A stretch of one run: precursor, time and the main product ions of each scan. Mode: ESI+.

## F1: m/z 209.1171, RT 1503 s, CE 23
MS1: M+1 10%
Ion m/z:
135.080, 209.117
Height:
74, 100

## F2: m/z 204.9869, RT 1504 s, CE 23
Ion m/z:
79.066, 88.978, 103.999, 104.048, 179.886, 204.987
Height:
12, 31, 12, 12, 14, 100

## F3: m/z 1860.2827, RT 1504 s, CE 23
Ion m/z:
158.785, 168.341, 228.970, 242.108, 263.806, 307.103, 354.499, 405.599, 661.298, 662.919, 831.725, 972.319, 981.303, 1172.442
Height:
58, 55, 100, 62, 56, 54, 54, 54, 64, 66, 66, 64, 63, 60

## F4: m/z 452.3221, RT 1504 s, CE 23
Ion m/z:
193.075, 228.971, 237.115, 245.096, 280.133, 375.176, 436.330
Height:
66, 100, 60, 68, 68, 60, 72

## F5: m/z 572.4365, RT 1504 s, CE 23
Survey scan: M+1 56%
Ion m/z:
66.073, 158.105, 159.025, 171.817, 202.066, 264.726, 266.801, 394.479
Height:
53, 49, 49, 54, 100, 52, 57, 53

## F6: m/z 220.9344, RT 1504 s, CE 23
Ion m/z:
90.977, 103.105, 152.992, 202.066
Height:
100, 17, 18, 35

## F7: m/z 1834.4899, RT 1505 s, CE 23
Ion m/z:
202.089, 209.848, 222.361, 421.603, 614.014, 660.207, 1319.383
Height:
100, 60, 55, 55, 56, 71, 80

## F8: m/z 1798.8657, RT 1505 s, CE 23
Ion m/z:
155.214, 156.362, 202.089, 282.349, 672.418, 696.645, 752.886, 958.296, 1430.523
Height:
50, 54, 100, 50, 68, 55, 58, 60, 63

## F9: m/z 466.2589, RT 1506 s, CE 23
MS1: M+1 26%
Ion m/z:
67.075, 97.104, 102.965, 127.917, 202.089, 228.960, 228.976
Height:
17, 15, 16, 18, 31, 100, 38

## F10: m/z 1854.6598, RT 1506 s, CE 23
Ion m/z:
162.733, 202.089, 219.036, 228.961, 265.745, 376.959, 402.227, 435.252, 643.281, 708.133, 725.083, 955.352, 1049.319, 1305.451, 1607.449, 1844.032
Height:
19, 24, 15, 100, 17, 15, 15, 17, 16, 16, 18, 19, 18, 22, 19, 19

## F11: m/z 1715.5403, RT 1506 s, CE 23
Ion m/z:
189.900, 325.368, 475.060, 600.521, 1219.238, 1603.522
Height:
76, 75, 74, 88, 90, 100

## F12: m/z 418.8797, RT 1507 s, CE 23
Ion m/z:
202.066, 227.038, 228.959, 228.974, 282.119, 331.989
Height:
69, 33, 100, 71, 33, 33

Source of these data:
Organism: Homo sapiens
Acquired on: Thermo Orbitrap Exploris 240
Sample: treatment: mock infection; time: 48 hours post infection; strain: HFF-hTERT fibroblasts; material: cultured fibroblast cells; chromatography: Reversed phase; Phenomenex Kinetex C18 (100 x 2.1mm,2.6um)
Data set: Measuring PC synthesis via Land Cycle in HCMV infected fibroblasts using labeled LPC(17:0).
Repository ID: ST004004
